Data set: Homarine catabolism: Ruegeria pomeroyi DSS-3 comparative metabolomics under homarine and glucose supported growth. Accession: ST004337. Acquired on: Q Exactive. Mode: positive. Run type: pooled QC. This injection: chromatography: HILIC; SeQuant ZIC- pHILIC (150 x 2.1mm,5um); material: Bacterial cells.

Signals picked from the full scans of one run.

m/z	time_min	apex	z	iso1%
170.100	5.00	1.3e4	-	-
139.112	5.00	1.3e4	-	-
226.053	5.00	1.3e4	-	-
242.248	5.01	1.3e4	-	-
304.285	5.03	1.5e4	-	-
122.060	5.03	1.4e4	-	-
295.210	5.05	1.4e4	-	-
213.094	5.05	1.3e4	-	-
99.067	5.06	1.8e4	-	-
138.103	5.06	1.5e4	-	-
106.066	5.06	1.3e4	-	-
202.217	5.08	1.7e4	-	-
188.958	5.08	1.5e4	-	-
101.060	5.08	1.4e4	-	-
141.047	5.09	3.1e4	-	-
318.300	5.09	1.6e4	-	-
196.133	5.11	1.4e4	-	-
190.957	5.11	1.3e4	-	-
240.232	5.11	1.3e4	-	-
175.123	5.12	8.2e4	-	-
137.065	5.12	6.6e4	-	-
133.064	5.12	2.6e4	-	-
124.103	5.12	1.4e4	-	-
101.079	5.12	1.3e4	-	-
383.218	5.14	1.7e4	-	-
140.959	5.15	1.9e4	-	-
154.134	5.15	1.8e4	-	-
360.180	5.15	1.5e4	-	-
452.394	5.15	1.4e4	-	-
69.045	5.17	3.1e4	-	-
139.096	5.20	1.7e4	-	-
149.082	5.20	1.6e4	-	-
68.050	5.20	1.3e4	-	-
203.107	5.20	1.3e4	-	-
101.035	5.22	1.4e4	-	-
334.310	5.23	1.9e4	-	-
103.055	5.27	5.9e4	-	-
364.342	5.28	1.3e4	-	-
182.190	5.28	1.3e4	-	-
121.084	5.30	5.8e4	-	-
107.050	5.33	1.7e4	-	-
408.368	5.33	1.3e4	-	-
681.483	5.33	1.3e4	-	-
132.056	5.35	1.6e4	-	-
226.053	5.35	1.3e4	-	-
226.211	5.35	1.3e4	-	-
173.130	5.41	2.6e4	-	-
189.139	5.41	2.0e4	-	-
244.064	5.41	1.4e4	-	-
176.126	5.41	1.3e4	-	-
127.125	5.43	2.8e4	-	-
225.196	5.43	1.4e4	-	-
317.192	5.44	1.5e4	-	-
130.123	5.44	1.3e4	-	-
128.131	5.47	1.1e5	1	9
143.083	5.49	5.4e4	-	-
183.102	5.49	1.4e4	-	-
107.086	5.49	1.3e4	-	-
340.268	5.52	2.0e4	-	-
120.066	5.52	1.4e4	-	-
108.069	5.52	1.4e4	-	-
468.390	5.52	1.3e4	-	-
136.087	5.54	9.5e4	-	-
126.066	5.54	7.6e4	-	-
154.097	5.54	7.6e4	-	-
123.067	5.54	7.5e4	-	-
149.082	5.54	7.0e4	-	-
84.056	5.54	6.8e4	-	-
164.093	5.54	6.0e4	-	-
117.066	5.54	5.5e4	-	-
163.098	5.54	5.1e4	-	-
152.082	5.54	5.1e4	-	-
139.098	5.54	4.8e4	-	-
108.056	5.54	3.9e4	-	-
115.087	5.54	3.9e4	-	-
156.077	5.54	3.7e4	-	-
150.103	5.54	3.7e4	-	-
148.087	5.54	3.6e4	-	-
128.082	5.54	3.3e4	-	-
110.060	5.54	3.2e4	-	-
131.082	5.54	2.6e4	-	-
176.092	5.54	2.6e4	-	-
168.113	5.54	2.5e4	-	-
138.103	5.54	2.2e4	-	-
153.077	5.54	2.2e4	-	-
135.067	5.54	2.2e4	-	-
203.106	5.54	2.1e4	-	-
244.118	5.54	1.7e4	-	-
100.087	5.54	1.4e4	-	-
302.305	5.54	1.3e4	-	-
120.056	5.54	1.3e4	-	-
280.166	5.55	1.6e4	-	-
284.295	5.55	1.6e4	-	-
81.045	5.57	1.2e5	-	-
318.300	5.57	1.3e4	-	-
188.128	5.58	1.8e4	-	-
237.196	5.58	1.6e4	-	-
482.405	5.58	1.6e4	-	-
79.042	5.58	1.3e4	-	-
405.199	5.60	2.5e4	-	-
158.118	5.60	1.6e4	-	-
157.170	5.60	1.5e4	-	-
105.070	5.60	1.4e4	-	-
186.222	5.61	2.1e4	-	-
424.363	5.61	1.8e4	-	-
148.097	5.61	1.8e4	-	-
222.149	5.61	1.8e4	-	-
72.045	5.61	1.5e4	-	-
356.880	5.61	1.4e4	-	-
131.118	5.63	1.6e4	-	-
181.122	5.63	1.5e4	-	-
286.238	5.63	1.3e4	-	-
137.116	5.64	5.4e4	-	-
257.150	5.64	1.5e4	-	-
304.248	5.64	1.5e4	-	-
125.096	5.64	1.4e4	-	-
218.154	5.64	1.4e4	-	-
174.185	5.66	1.8e4	-	-
209.154	5.66	1.7e4	-	-
275.104	5.66	1.4e4	-	-
91.042	5.66	1.4e4	-	-
229.191	5.66	1.4e4	-	-
195.113	5.66	1.3e4	-	-
140.011	5.68	2.0e4	-	-
396.916	5.69	3.4e4	-	-
111.081	5.69	2.0e4	-	-
340.348	5.69	1.8e4	-	-
191.164	5.69	1.7e4	-	-
365.316	5.69	1.6e4	-	-
336.311	5.71	2.2e4	-	-
102.055	5.71	1.8e4	-	-
139.050	5.72	4.2e4	-	-
610.184	5.72	2.0e4	-	-
166.072	5.72	1.8e4	-	-
130.050	5.72	1.7e4	-	-
353.353	5.72	1.5e4	-	-
246.243	5.72	1.5e4	-	-
101.060	5.72	1.5e4	-	-
157.097	5.72	1.5e4	-	-
64.017	5.74	1.0e5	-	-
384.358	5.74	4.9e4	-	-
95.019	5.74	1.8e4	-	-
317.192	5.74	1.8e4	-	-
423.183	5.74	1.7e4	-	-
139.098	5.74	1.7e4	-	-
427.389	5.74	1.5e4	-	-
87.064	5.74	1.4e4	-	-
106.087	5.75	1.1e5	-	-
316.285	5.75	2.6e4	-	-
162.009	5.75	2.2e4	-	-
225.196	5.75	2.0e4	-	-
130.061	5.75	1.9e4	-	-
245.078	5.75	1.6e4	-	-
280.165	5.75	1.4e4	-	-
137.096	5.75	1.3e4	-	-
680.479	5.77	2.4e4	-	-
355.368	5.77	1.9e4	-	-
371.363	5.77	1.9e4	-	-
222.113	5.77	1.7e4	-	-
140.986	5.77	1.6e4	-	-
144.102	5.77	1.5e4	-	-
60.067	5.77	1.3e4	-	-
127.073	5.79	6.4e4	-	-
140.143	5.79	5.1e4	-	-
185.128	5.79	2.7e4	-	-
111.067	5.79	2.1e4	-	-
478.865	5.79	2.1e4	-	-
98.061	5.79	1.7e4	-	-
408.368	5.79	1.6e4	-	-
290.269	5.80	5.7e4	-	-
170.060	5.80	3.1e4	-	-
420.332	5.80	3.1e4	-	-
145.986	5.80	3.0e4	-	-
334.311	5.80	2.9e4	-	-
79.042	5.80	2.4e4	-	-
335.157	5.80	2.2e4	-	-
438.379	5.80	2.1e4	-	-
117.102	5.80	1.5e4	-	-
162.111	5.82	2.7e4	-	-
152.057	5.82	2.1e4	-	-
213.094	5.82	2.0e4	-	-
193.134	5.83	3.2e4	-	-
158.118	5.83	2.9e4	-	-
106.053	5.85	5.3e4	-	-
137.107	5.85	3.4e4	-	-
288.290	5.85	3.2e4	-	-
128.954	5.85	3.2e4	-	-
250.178	5.85	2.5e4	-	-
98.097	5.85	1.9e4	-	-
107.967	5.85	1.7e4	-	-
234.185	5.87	4.3e4	-	-
141.510	5.87	3.5e4	-	-
106.075	5.87	2.9e4	-	-
202.217	5.87	2.2e4	-	-
220.133	5.88	8.0e4	-	-
165.147	5.88	3.0e4	-	-
80.949	5.88	1.9e4	-	-
85.077	5.90	8.7e4	-	-
162.128	5.90	3.4e4	-	-
165.139	5.90	3.0e4	-	-
298.114	5.90	1.9e4	-	-
66.035	5.91	3.3e4	-	-
371.327	5.91	2.8e4	-	-
176.140	5.91	2.8e4	-	-
115.095	5.91	2.4e4	-	-
96.056	5.91	2.0e4	-	-
316.188	5.93	8.6e4	-	-
143.081	5.93	8.2e4	-	-
139.018	5.93	3.4e4	-	-
462.147	5.93	2.4e4	-	-
306.181	5.93	2.2e4	-	-
140.011	5.93	2.1e4	-	-
475.298	5.94	3.3e4	-	-
397.270	5.94	3.1e4	-	-
243.207	5.96	3.7e4	-	-
316.285	5.96	3.3e4	-	-
152.057	5.96	2.9e4	-	-
469.938	5.96	2.6e4	-	-
123.769	5.96	2.2e4	-	-
256.166	5.97	5.4e4	-	-
163.056	5.97	5.2e4	-	-
144.081	5.97	3.5e4	-	-
133.064	5.97	2.6e4	-	-
208.170	5.99	4.0e4	-	-
179.126	5.99	3.4e4	-	-
67.042	5.99	3.3e4	-	-
420.332	5.99	3.1e4	-	-
126.103	5.99	2.5e4	-	-
105.045	6.00	6.1e4	-	-
151.131	6.00	4.7e4	-	-
193.095	6.00	3.9e4	-	-
396.916	6.02	4.5e4	-	-
196.108	6.02	4.4e4	-	-
104.037	6.02	3.4e4	-	-
128.107	6.02	2.9e4	-	-
119.061	6.04	6.7e4	-	-
226.159	6.04	4.8e4	-	-
405.199	6.04	3.2e4	-	-
65.027	6.04	3.2e4	-	-
298.114	6.04	2.4e4	-	-
96.045	6.05	7.0e4	-	-
140.639	6.05	5.6e4	-	-
277.095	6.05	5.6e4	-	-
400.244	6.05	3.6e4	-	-
96.081	6.05	3.4e4	-	-
158.118	6.05	3.2e4	-	-
96.077	6.05	3.1e4	-	-
311.233	6.05	3.0e4	-	-
339.264	6.07	5.7e4	-	-
153.073	6.07	2.7e4	-	-
493.327	6.07	2.5e4	-	-
288.289	6.08	3.9e4	-	-
179.162	6.08	3.3e4	-	-
469.938	6.08	3.2e4	-	-
80.050	6.12	7.3e4	-	-
141.105	6.12	6.9e4	-	-
78.035	6.12	4.7e4	-	-
90.056	6.12	4.3e4	-	-
98.088	6.12	4.2e4	-	-
192.175	6.12	4.1e4	-	-
144.139	6.13	2.2e4	-	-
123.769	6.13	2.0e4	-	-
226.180	6.15	6.3e4	-	-
343.295	6.15	6.2e4	-	-
257.149	6.15	3.0e4	-	-
128.107	6.15	2.6e4	-	-
262.124	6.16	3.6e4	-	-
306.181	6.16	2.6e4	-	-
127.073	6.18	6.6e4	-	-
69.045	6.18	4.0e4	-	-
139.050	6.18	2.8e4	-	-
398.374	6.18	2.7e4	-	-
302.147	6.18	2.3e4	-	-
189.073	6.18	1.8e4	-	-
278.211	6.19	2.9e4	-	-
119.084	6.19	2.6e4	-	-
84.058	6.19	2.5e4	-	-
493.327	6.19	2.5e4	-	-
197.129	6.19	2.3e4	-	-
380.337	6.19	2.2e4	-	-
193.159	6.19	2.1e4	-	-
228.232	6.21	2.9e4	-	-
67.030	6.21	2.0e4	-	-
161.096	6.22	7.3e4	-	-
195.027	6.22	3.1e4	-	-
371.327	6.22	2.2e4	-	-
154.123	6.22	2.1e4	-	-
288.253	6.22	1.9e4	-	-
189.139	6.22	1.8e4	-	-
186.185	6.22	1.7e4	-	-
340.348	6.22	1.5e4	-	-
131.118	6.22	1.5e4	-	-
89.060	6.22	1.4e4	-	-
79.042	6.22	1.4e4	-	-
332.185	6.24	3.2e4	-	-
97.065	6.24	2.9e4	-	-
275.175	6.24	2.4e4	-	-
224.164	6.24	2.0e4	-	-
182.118	6.24	1.9e4	-	-
371.363	6.24	1.7e4	-	-
438.379	6.24	1.6e4	-	-
194.154	6.24	1.6e4	-	-
202.217	6.24	1.5e4	-	-
383.399	6.25	2.7e4	-	-
610.184	6.25	1.6e4	-	-
225.196	6.25	1.4e4	-	-
247.165	6.27	2.0e4	-	-
295.210	6.27	1.5e4	-	-
275.103	6.27	1.4e4	-	-
95.050	6.27	1.4e4	-	-
133.063	6.29	2.4e4	-	-
244.191	6.29	2.0e4	-	-
272.258	6.29	1.4e4	-	-
415.211	6.29	1.4e4	-	-
139.061	6.29	1.4e4	-	-
78.956	6.30	1.4e4	-	-
101.108	6.30	1.3e4	-	-
139.050	6.32	2.4e4	-	-
258.279	6.32	2.0e4	-	-
179.118	6.32	1.4e4	-	-
353.352	6.32	1.3e4	-	-
222.149	6.33	1.7e4	-	-
165.147	6.33	1.6e4	-	-
102.067	6.35	1.1e5	-	-
84.056	6.35	1.1e5	-	-
154.097	6.35	9.9e4	-	-
136.087	6.35	9.0e4	-	-
89.072	6.35	8.8e4	-	-
117.066	6.35	8.3e4	-	-
103.087	6.35	7.9e4	-	-
123.067	6.35	7.3e4	-	-
115.087	6.35	6.5e4	-	-
139.098	6.35	6.4e4	-	-
164.093	6.35	6.2e4	-	-
145.097	6.35	6.2e4	-	-
152.082	6.35	5.3e4	-	-
156.077	6.35	5.3e4	-	-
128.082	6.35	5.0e4	-	-
149.082	6.35	5.0e4	-	-
138.103	6.35	4.6e4	-	-
99.067	6.35	4.5e4	-	-
131.082	6.35	4.4e4	-	-
150.103	6.35	4.2e4	-	-
108.056	6.35	3.8e4	-	-
130.061	6.35	2.6e4	-	-
144.077	6.35	2.5e4	-	-
129.102	6.35	2.2e4	-	-
117.103	6.35	1.7e4	-	-
278.203	6.35	1.4e4	-	-
68.050	6.35	1.3e4	-	-
475.297	6.38	1.8e4	-	-
209.154	6.38	1.5e4	-	-
245.078	6.38	1.4e4	-	-
240.171	6.40	1.6e4	-	-
468.389	6.40	1.3e4	-	-
162.111	6.41	1.8e4	-	-
211.108	6.43	1.5e4	-	-
115.087	6.45	1.2e5	-	-
100.051	6.45	1.1e5	-	-
128.082	6.45	1.1e5	-	-
204.124	6.45	1.1e5	-	-
111.056	6.45	1.1e5	-	-
232.119	6.45	1.1e5	-	-
87.092	6.45	1.1e5	-	-
117.066	6.45	1.1e5	-	-
195.123	6.45	1.0e5	-	-
96.056	6.45	8.5e4	-	-
195.088	6.45	8.3e4	-	-
99.092	6.45	8.0e4	-	-
107.061	6.45	7.8e4	-	-
131.082	6.45	6.6e4	-	-
111.067	6.45	6.5e4	-	-
120.056	6.45	5.6e4	-	-
568.297	6.45	5.3e4	-	-
262.142	6.45	5.0e4	-	-
244.119	6.45	4.7e4	-	-
153.102	6.45	4.6e4	-	-
156.113	6.45	4.2e4	-	-
172.108	6.45	4.2e4	-	-
157.097	6.45	4.1e4	-	-
228.124	6.45	3.9e4	-	-
127.062	6.45	3.4e4	-	-
85.040	6.45	3.4e4	-	-
245.150	6.45	3.4e4	-	-
113.108	6.45	3.0e4	-	-
139.050	6.45	2.9e4	-	-
217.108	6.45	2.9e4	-	-
127.050	6.45	2.7e4	-	-
170.129	6.45	2.5e4	-	-
231.123	6.45	2.3e4	-	-
202.180	6.45	2.2e4	-	-
114.055	6.45	1.9e4	-	-
82.066	6.45	1.7e4	-	-
196.133	6.48	1.4e4	-	-
315.301	6.49	5.1e4	-	-
352.909	6.49	1.3e4	-	-
295.210	6.49	1.3e4	-	-
174.113	6.49	1.3e4	-	-
139.050	6.51	3.2e4	-	-
245.095	6.51	1.3e4	-	-
